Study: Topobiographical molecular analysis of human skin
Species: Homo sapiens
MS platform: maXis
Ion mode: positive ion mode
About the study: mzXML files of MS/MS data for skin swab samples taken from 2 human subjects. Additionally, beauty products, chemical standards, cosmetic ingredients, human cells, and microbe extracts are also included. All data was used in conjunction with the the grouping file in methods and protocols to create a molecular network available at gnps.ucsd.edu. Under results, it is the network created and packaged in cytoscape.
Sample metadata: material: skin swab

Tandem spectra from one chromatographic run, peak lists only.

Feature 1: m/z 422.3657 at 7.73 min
252.205  233
251.204  1000
222.249  54
215.163  48
195.243  293
178.231  46
177.223  92
157.102  48
151.189  65
133.169  220

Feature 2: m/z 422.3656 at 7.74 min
293.361  44
257.283  40
252.207  77
251.204  1000
237.258  48
222.249  69
196.249  55
195.244  555
177.222  120
133.170  190

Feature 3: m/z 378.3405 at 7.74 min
337.320  72
327.391  37
273.339  40
251.207  62
249.298  35
217.238  41
157.105  37
152.197  84
151.191  1000
133.169  371

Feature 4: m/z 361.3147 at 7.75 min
223.201  33
222.259  31
221.252  33
199.214  31
165.184  57
164.181  156
163.178  1000
151.192  143
133.169  71
105.098  289

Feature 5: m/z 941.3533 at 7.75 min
938.993  308
938.024  329
589.763  171
566.559  288
565.558  205
493.705  178
377.434  199
178.204  233
177.202  1000
105.099  706

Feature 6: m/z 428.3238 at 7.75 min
397.296  151
274.208  244
273.198  1000
245.310  209
239.206  145
149.194  157
143.189  134
129.169  145
119.157  151
107.137  273

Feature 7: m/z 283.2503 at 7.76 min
149.152  318
130.174  265
129.168  311
115.151  379
111.150  1000
101.124  220
98.129  333
97.123  508
93.127  258

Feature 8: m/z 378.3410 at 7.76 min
357.412  125
204.206  82
185.172  79
159.105  86
155.154  76
152.194  181
151.191  1000
151.096  79
133.169  309
115.042  82

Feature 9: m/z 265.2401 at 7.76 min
161.091  920
151.172  800
125.132  1000
121.116  1000
93.125  720
91.111  960

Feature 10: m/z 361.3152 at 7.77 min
287.296  20
243.249  22
164.181  156
163.177  1000
163.152  29
151.193  59
119.161  22
106.102  46
105.099  337
91.109  23

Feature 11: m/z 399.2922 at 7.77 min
395.466  76
245.287  79
199.197  83
143.160  657
127.153  79
126.143  119
125.137  307
115.147  76
107.137  1000
101.086  89

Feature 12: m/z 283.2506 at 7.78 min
129.171  507
115.145  473
111.149  1000
98.131  185
97.124  668
93.129  327

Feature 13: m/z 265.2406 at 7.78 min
263.296  760
209.240  760
111.150  720
108.133  840
105.139  840
97.123  960
91.111  1000

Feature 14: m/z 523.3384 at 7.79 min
521.747  248
521.672  640
521.543  1000
504.719  180
265.291  143
225.222  143
211.227  205
193.241  143
137.147  143
105.136  155

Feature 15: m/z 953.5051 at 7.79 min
841.968  673
682.795  539
681.797  596
625.710  519
605.845  539
523.696  558
493.704  539
441.488  1000
401.466  731
201.239  769

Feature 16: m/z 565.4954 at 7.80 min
563.688  78
547.676  96
529.662  93
284.352  64
283.350  388
265.334  1000
263.313  44
227.268  56
195.228  47
135.159  45

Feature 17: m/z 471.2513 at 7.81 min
427.334  745
366.389  563
351.314  1000
319.230  600
277.308  636
221.212  764
178.154  836
177.146  945
166.144  636
133.127  782

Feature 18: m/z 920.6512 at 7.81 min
917.898  336
917.799  327
917.753  548
678.185  398
546.428  345
471.416  451
251.124  761
177.144  1000
133.128  513
105.065  690

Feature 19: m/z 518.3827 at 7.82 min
484.369  159
483.367  481
481.352  96
314.273  157
313.272  941
246.136  201
245.136  922
243.122  94
228.129  180
227.125  1000

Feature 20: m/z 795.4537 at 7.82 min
791.537  453
709.423  333
669.339  1000
523.279  417
509.296  393
469.245  524
455.235  310
272.972  310
229.135  310
213.094  333

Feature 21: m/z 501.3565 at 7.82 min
484.367  202
483.362  538
481.350  217
314.270  214
313.271  1000
261.111  168
246.139  162
245.137  853
227.127  679
177.084  150

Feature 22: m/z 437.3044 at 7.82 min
435.349  650
381.309  1000
339.225  825
296.176  625
279.179  675
209.951  700
199.122  675
189.165  600
141.070  625
133.084  725

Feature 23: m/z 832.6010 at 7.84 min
816.613  507
815.609  1000
521.339  233
493.379  224
490.393  187
471.273  228
357.334  238
313.303  242
179.127  201
177.111  457

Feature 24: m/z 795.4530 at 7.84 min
724.425  543
669.330  543
630.356  600
577.303  1000
523.276  757
509.301  871
455.223  1000
365.135  628
129.053  543
111.040  514

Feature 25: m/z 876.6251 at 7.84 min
859.631  849
830.003  547
591.494  509
537.376  604
521.339  811
510.362  585
471.271  1000
356.248  509
321.207  698
133.932  509

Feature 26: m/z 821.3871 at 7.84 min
618.296  625
617.294  1000
600.286  539
599.282  906
578.303  492
523.356  562
365.130  414
201.106  461
177.088  633
105.032  609

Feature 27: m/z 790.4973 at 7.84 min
788.602  1000
773.504  703
755.492  306
555.395  241
541.374  207
429.245  319
415.233  349
341.265  280
215.126  284
111.043  401

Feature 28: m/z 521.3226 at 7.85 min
485.372  135
484.367  704
483.364  1000
314.274  198
313.271  451
246.137  103
245.136  519
228.128  158
227.125  673
125.094  80

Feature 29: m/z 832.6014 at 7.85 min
817.616  446
815.608  1000
523.357  439
483.365  734
472.265  425
365.136  374
357.334  367
309.275  317
177.112  410
133.083  345

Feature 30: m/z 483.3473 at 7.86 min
481.372  862
445.369  616
441.219  800
436.366  893
427.357  600
273.028  554
239.232  785
239.149  539
227.126  1000
171.094  662

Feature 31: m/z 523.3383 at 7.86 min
521.345  247
521.213  1000
489.373  119
485.373  137
363.323  192
333.301  110
247.142  123
209.116  123
177.090  155
136.120  128

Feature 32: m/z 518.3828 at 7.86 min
485.368  152
484.368  324
483.367  1000
376.242  104
313.269  353
246.137  108
245.137  359
228.130  95
227.125  678
177.089  205

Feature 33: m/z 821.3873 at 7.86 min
618.294  275
617.291  1000
600.287  227
599.285  783
579.304  300
578.303  224
201.110  259
178.091  281
177.090  853
105.032  313

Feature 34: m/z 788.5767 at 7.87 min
773.495  197
772.588  344
771.582  1000
755.489  238
472.270  215
415.231  172
357.336  256
313.305  190
265.163  283
133.083  347

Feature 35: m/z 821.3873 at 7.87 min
618.294  393
617.294  1000
600.282  445
599.281  925
578.300  536
477.242  249
399.174  310
177.088  547
111.042  298
105.031  370

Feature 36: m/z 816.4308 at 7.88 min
800.441  213
799.440  355
617.293  146
578.305  270
577.299  1000
471.269  274
377.195  169
177.089  541
111.042  206
105.032  278

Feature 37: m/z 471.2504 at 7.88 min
469.290  220
456.380  238
455.371  1000
370.735  177
313.274  628
311.201  183
239.237  201
229.072  171
217.142  342
175.017  262

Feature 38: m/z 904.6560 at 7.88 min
902.675  297
888.697  508
887.662  281
821.417  258
471.272  266
407.299  313
231.193  406
173.153  1000
163.077  297
115.110  446

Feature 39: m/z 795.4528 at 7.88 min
793.565  1000
792.542  88
669.356  114
577.301  208
523.289  94
455.218  122
385.233  77
377.190  96
177.089  199
105.032  110

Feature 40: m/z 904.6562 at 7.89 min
888.664  404
821.417  382
521.352  287
347.276  257
289.236  434
232.191  279
231.194  794
217.188  272
173.153  1000
117.093  265

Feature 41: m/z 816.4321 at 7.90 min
800.439  152
799.439  382
605.346  182
599.285  163
578.302  428
577.298  1000
377.193  366
177.090  505
111.044  149
105.032  342

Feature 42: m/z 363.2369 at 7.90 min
243.096  227
203.080  133
167.031  202
164.077  857
163.074  685
150.026  192
149.022  1000
121.027  207
106.041  158
105.031  360

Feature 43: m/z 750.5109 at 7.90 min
747.591  470
746.587  552
729.566  263
387.241  181
386.237  681
385.232  1000
365.133  172
337.102  272
239.159  125
107.087  116

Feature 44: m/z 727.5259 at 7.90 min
367.143  87
366.138  323
365.134  1000
338.105  37
313.303  55
309.185  62
295.219  38
163.077  43
155.086  38
133.085  71

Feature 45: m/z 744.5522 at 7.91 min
728.554  83
727.558  254
386.236  251
385.233  1000
364.255  90
363.251  232
313.307  85
265.160  64
247.130  82
133.085  61

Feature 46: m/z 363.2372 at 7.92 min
327.296  79
243.095  74
167.036  84
164.078  201
163.074  367
150.024  148
149.021  1000
121.028  124
105.032  148
99.116  132

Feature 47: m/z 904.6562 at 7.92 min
888.665  577
886.672  385
821.435  551
471.271  359
378.372  564
289.237  423
249.208  718
231.195  628
173.152  1000
115.107  487

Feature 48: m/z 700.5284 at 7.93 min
684.530  237
683.529  611
459.280  85
357.335  123
338.106  181
337.103  1000
313.306  79
221.136  81
177.110  147
133.084  128

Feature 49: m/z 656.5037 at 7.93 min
641.509  71
640.505  381
639.502  1000
415.253  93
357.333  90
313.308  103
225.255  54
221.137  111
177.110  146
133.084  167

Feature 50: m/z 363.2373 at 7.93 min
265.144  111
247.131  86
167.032  119
164.078  111
163.075  113
151.093  103
150.028  92
149.022  1000
106.034  127
99.117  80

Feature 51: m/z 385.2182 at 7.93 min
383.312  1000
277.249  286
215.177  273
213.129  299
206.203  286
201.994  312
147.047  286
142.075  260
129.056  312
111.105  312

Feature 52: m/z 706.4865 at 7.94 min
703.566  70
702.551  47
542.424  54
460.293  46
366.135  119
365.135  1000
337.102  90
283.260  60
173.082  75
105.031  64

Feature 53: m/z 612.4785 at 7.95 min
597.484  144
596.479  492
595.476  1000
371.227  230
357.331  108
313.307  105
265.164  59
221.139  105
177.111  119
133.084  185

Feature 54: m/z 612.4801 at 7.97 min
597.482  67
596.479  303
595.476  1000
371.226  125
357.335  98
313.309  88
265.163  34
221.136  61
177.110  124
133.085  112

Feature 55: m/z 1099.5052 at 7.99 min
778.407  111
777.404  253
578.301  99
577.299  300
378.196  106
377.194  559
178.092  148
177.089  1000
111.042  103
105.032  140

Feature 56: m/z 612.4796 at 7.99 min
597.480  124
596.475  242
595.477  1000
371.223  191
357.335  72
313.308  226
283.176  65
221.139  74
177.110  101
133.085  122

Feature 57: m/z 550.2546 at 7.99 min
401.219  70
377.191  104
313.308  84
201.109  175
185.113  81
178.095  96
177.090  1000
133.085  145
111.043  111
105.032  138

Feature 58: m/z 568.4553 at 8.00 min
553.455  83
552.453  242
551.450  1000
357.332  68
327.199  183
313.308  109
309.190  39
221.137  73
177.111  105
133.084  168

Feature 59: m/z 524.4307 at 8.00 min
509.430  59
508.427  270
507.424  1000
357.335  44
313.308  86
284.177  25
283.173  187
221.136  43
177.110  66
133.085  96

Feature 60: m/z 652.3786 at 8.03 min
513.337  121
505.235  103
460.293  117
377.195  254
338.110  114
337.103  583
313.234  412
177.089  1000
111.043  176
105.032  238

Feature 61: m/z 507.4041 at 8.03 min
505.341  257
464.396  264
463.394  764
313.312  314
283.172  571
239.143  436
225.256  343
177.110  1000
133.084  457
109.098  264

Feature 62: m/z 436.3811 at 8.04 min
421.375  38
420.375  231
419.371  1000
313.306  49
225.255  24
196.125  31
195.120  360
177.109  63
133.084  135

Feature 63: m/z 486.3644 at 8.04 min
466.399  631
178.089  473
177.088  456
105.032  1000

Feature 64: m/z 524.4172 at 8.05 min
521.251  123
521.211  213
508.420  321
507.424  1000
313.306  202
283.174  291
177.111  138
177.086  127
149.132  134
133.083  258

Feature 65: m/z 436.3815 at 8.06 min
421.376  31
420.375  228
419.372  1000
313.308  34
196.125  28
195.121  352
177.111  62
151.094  22
133.084  119

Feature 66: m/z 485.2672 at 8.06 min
449.320  169
406.355  164
405.350  648
225.073  225
215.136  155
195.122  319
179.095  315
178.093  465
177.089  1000
105.032  371

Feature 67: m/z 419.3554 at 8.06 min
377.317  68
376.341  81
375.347  176
196.129  85
195.121  1000
177.111  258
151.097  99
133.084  632
125.130  89
107.072  103

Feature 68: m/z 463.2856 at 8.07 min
419.370  63
342.272  44
341.268  173
178.091  131
177.089  1000
129.054  58
123.040  38
111.045  31
105.032  95
101.058  45

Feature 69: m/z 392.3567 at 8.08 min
377.351  37
376.350  157
375.345  742
313.309  54
155.175  27
152.097  55
151.095  1000
141.162  24
133.085  325
107.069  30

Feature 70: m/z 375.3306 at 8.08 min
337.103  80
152.098  174
151.094  1000
149.021  118
141.163  87
133.083  404
113.132  91
111.114  80
109.098  73
105.032  80

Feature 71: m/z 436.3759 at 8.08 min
421.384  86
420.373  224
419.372  1000
401.345  97
195.121  360
177.113  69
155.016  52
141.162  45
133.083  84
127.150  45

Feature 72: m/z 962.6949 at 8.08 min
946.706  500
501.263  476
485.285  634
365.140  476
347.278  488
341.268  415
273.163  427
233.175  402
231.191  805
173.154  1000

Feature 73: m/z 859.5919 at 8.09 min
530.282  75
529.274  164
485.282  140
399.322  79
398.330  196
397.326  1000
353.301  110
337.102  70
312.300  82
293.145  68

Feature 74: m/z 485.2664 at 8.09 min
483.354  162
436.530  162
405.352  1000
353.021  179
231.200  156
225.075  283
195.122  358
177.092  318
173.152  243
142.120  191

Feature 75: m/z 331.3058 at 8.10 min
292.020  72
288.200  75
195.094  75
150.062  235
149.058  1000
125.122  69
111.116  69
107.068  344
105.033  125
99.113  69

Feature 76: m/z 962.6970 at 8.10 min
946.719  430
349.271  419
347.275  592
341.271  419
273.167  452
231.194  1000
173.156  506
117.089  495
115.111  387
111.042  559

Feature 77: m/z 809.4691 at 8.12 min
807.529  659
683.365  1000
645.375  704
644.353  772
537.457  909
509.307  659
469.243  1000
459.319  772
383.167  909
301.196  795

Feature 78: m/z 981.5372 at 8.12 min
978.616  620
763.458  443
709.416  595
695.358  607
641.309  1000
563.358  506
495.257  468
441.203  494
423.184  760
273.165  633

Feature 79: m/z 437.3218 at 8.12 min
435.311  830
421.343  596
419.373  1000
417.327  702
227.138  787
225.158  936
195.117  766
173.130  787
139.128  660
135.112  681

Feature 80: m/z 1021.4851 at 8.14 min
819.387  308
818.401  340
817.397  887
800.389  484
799.387  1000
545.231  358
377.191  340
255.155  308
201.111  321
177.089  541

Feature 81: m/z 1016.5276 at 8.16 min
999.539  730
817.401  502
799.387  623
778.404  544
777.402  833
477.240  284
377.194  316
255.156  381
201.109  298
177.090  1000

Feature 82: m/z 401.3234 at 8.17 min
399.304  283
399.246  1000
385.278  230
384.336  217
383.331  217
291.262  480
289.176  197
161.093  211
157.105  303
107.084  375

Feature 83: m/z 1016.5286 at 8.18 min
999.543  398
817.394  324
799.385  636
778.407  374
777.407  1000
255.153  293
201.109  380
177.089  614
129.054  336
105.032  340

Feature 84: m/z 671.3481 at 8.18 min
365.135  1000
345.131  808
327.255  532
311.244  702
279.099  617
262.117  511
178.097  553
175.120  574
163.074  596
141.117  532

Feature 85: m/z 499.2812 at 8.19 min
466.358  1000
465.359  939
365.130  849
261.108  546
241.109  591
237.109  667
209.118  576
179.104  697
177.087  667
105.032  712

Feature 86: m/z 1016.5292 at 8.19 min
1000.539  629
999.541  803
817.394  590
799.383  837
778.406  927
777.404  1000
377.192  455
201.111  427
177.089  787
105.031  421

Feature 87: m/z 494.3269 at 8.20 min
355.279  154
283.224  91
281.192  63
267.146  86
239.145  86
209.136  63
191.107  114
178.092  78
177.088  1000
105.033  104

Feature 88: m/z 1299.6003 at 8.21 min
977.511  133
777.405  173
577.298  299
378.198  143
377.193  509
255.156  179
201.110  132
178.092  115
177.090  1000
105.032  107

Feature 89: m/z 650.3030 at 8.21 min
428.237  122
401.219  173
377.193  288
337.101  490
328.186  156
273.168  244
228.131  121
201.110  225
177.090  1000
105.032  126

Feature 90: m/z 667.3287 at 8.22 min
665.500  211
664.932  199
659.342  181
500.252  205
401.216  257
377.192  588
365.135  181
328.188  272
327.251  222
177.090  1000

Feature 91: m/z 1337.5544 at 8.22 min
927.469  403
666.000  403
649.318  435
401.127  387
263.158  387
245.135  1000
196.081  452
194.123  371
184.884  387
91.054  419

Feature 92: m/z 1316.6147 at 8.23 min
799.384  136
577.289  202
401.215  149
378.195  189
377.194  959
255.158  179
201.111  132
183.098  194
178.093  192
177.089  1000

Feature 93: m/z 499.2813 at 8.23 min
483.380  564
355.321  590
285.234  693
280.163  718
241.109  667
177.088  1000
141.115  616
141.084  564
123.120  718
105.032  975

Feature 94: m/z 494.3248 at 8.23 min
477.317  103
355.282  144
283.228  80
205.202  53
178.093  80
177.089  1000
166.083  64
155.174  60
129.050  56
105.033  187

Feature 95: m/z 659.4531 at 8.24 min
657.421  1000
656.481  784
397.399  1000
297.155  703
282.285  865
269.247  1000
203.182  730
177.086  892
155.130  865
151.093  730

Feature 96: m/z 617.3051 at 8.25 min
609.907  368
607.444  374
538.467  558
498.381  742
497.380  1000
281.248  423
239.083  546
151.032  362
142.936  423
133.086  417

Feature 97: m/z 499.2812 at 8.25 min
497.394  693
365.126  615
355.314  820
316.134  641
303.307  615
265.181  769
251.152  667
240.104  615
178.095  1000
177.089  923

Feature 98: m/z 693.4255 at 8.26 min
655.463  344
484.369  256
417.243  312
416.234  264
399.226  288
398.225  408
363.303  344
315.123  520
285.210  344
149.059  1000

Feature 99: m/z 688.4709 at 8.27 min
654.465  308
653.465  318
484.377  166
483.369  692
416.234  308
415.231  945
397.219  1000
325.196  315
228.131  159
227.127  474

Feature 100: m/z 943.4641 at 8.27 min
941.761  464
940.548  623
545.236  522
435.272  406
423.194  522
365.134  565
247.136  522
199.166  1000
177.092  536
105.031  507
